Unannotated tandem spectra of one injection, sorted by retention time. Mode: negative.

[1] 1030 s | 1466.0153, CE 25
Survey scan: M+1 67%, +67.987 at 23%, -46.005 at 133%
96.0323 11 | 101.1080 12 | 152.9958 24 | 212.9256 11 | 255.2351 25 |
269.2515 16 | 281.2496 100 | 295.2641 14 | 301.9031 12 | 384.6780 13 |
417.2429 18 | 807.8408 12 | 845.4796 19 | 1466.0035 38

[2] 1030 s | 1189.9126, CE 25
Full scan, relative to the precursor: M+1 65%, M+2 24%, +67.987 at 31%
112.9849 100 | 274.0099 16 | 301.9013 17 | 304.0628 17 | 787.7214 16 |
1092.8516 18

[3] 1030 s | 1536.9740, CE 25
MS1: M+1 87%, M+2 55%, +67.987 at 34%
97.0864 44 | 115.9202 44 | 142.8047 44 | 152.9960 56 | 184.7081 44 |
236.5151 41 | 270.4032 44 | 281.2498 100 | 339.0670 51 | 444.0889 46 |
694.7182 48

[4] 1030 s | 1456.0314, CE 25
78.9581 22 | 96.9687 3 | 152.9954 35 | 253.2178 3 | 279.2331 5 |
281.2495 100 | 282.2531 3 | 283.2641 4 | 417.2427 30 | 435.2525 9 |
699.4990 23 | 755.5285 2 | 835.4945 3 | 1456.0355 7

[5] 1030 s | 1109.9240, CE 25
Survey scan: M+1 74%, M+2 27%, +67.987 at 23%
166.1332 14 | 168.0431 44 | 215.1519 21 | 269.2513 21 | 283.2654 63 |
480.7245 15 | 765.6308 56 | 1049.9080 100

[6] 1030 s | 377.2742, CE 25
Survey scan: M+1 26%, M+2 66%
93.8957 28 | 104.9532 100 | 112.9847 38 | 308.9145 31

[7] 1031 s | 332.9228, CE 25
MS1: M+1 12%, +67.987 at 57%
112.9848 100 | 145.8821 4 | 180.9725 13 | 184.1129 5 | 214.0248 15 |
265.1477 25

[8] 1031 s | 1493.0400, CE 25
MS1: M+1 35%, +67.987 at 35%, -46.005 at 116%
103.9190 22 | 152.9957 33 | 216.2536 28 | 216.2740 28 | 281.2500 100 |
282.2539 27 | 319.0410 23 | 337.0026 22 | 550.5625 24 | 589.7604 24 |
658.6060 24 | 877.2762 27 | 1243.2905 30 | 1493.0409 40

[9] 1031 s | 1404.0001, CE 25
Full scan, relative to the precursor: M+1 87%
78.9581 30 | 152.9955 49 | 253.2199 4 | 255.2335 100 | 281.2498 58 |
282.2528 3 | 283.2632 4 | 391.2274 40 | 409.2393 15 | 417.2420 11 |
673.4836 41 | 729.5084 5 | 809.4766 6 | 1404.0134 13

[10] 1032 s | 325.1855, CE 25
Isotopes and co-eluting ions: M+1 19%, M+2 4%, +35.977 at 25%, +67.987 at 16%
104.9530 3 | 106.0358 2 | 189.0080 11 | 200.8370 2 | 216.0094 2 |
325.1854 100

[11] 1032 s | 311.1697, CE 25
146.9608 9 | 174.9558 100 | 242.9443 3 | 311.1696 47

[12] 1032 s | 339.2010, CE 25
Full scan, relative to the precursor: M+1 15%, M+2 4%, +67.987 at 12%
203.9359 5 | 216.2940 4 | 300.5123 2 | 339.2007 100

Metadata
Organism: Homo sapiens
Acquired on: ABI Sciex 6600 TripleTOF
Material: Cultured cells
Genotype: circLARP2 knockout
Strain: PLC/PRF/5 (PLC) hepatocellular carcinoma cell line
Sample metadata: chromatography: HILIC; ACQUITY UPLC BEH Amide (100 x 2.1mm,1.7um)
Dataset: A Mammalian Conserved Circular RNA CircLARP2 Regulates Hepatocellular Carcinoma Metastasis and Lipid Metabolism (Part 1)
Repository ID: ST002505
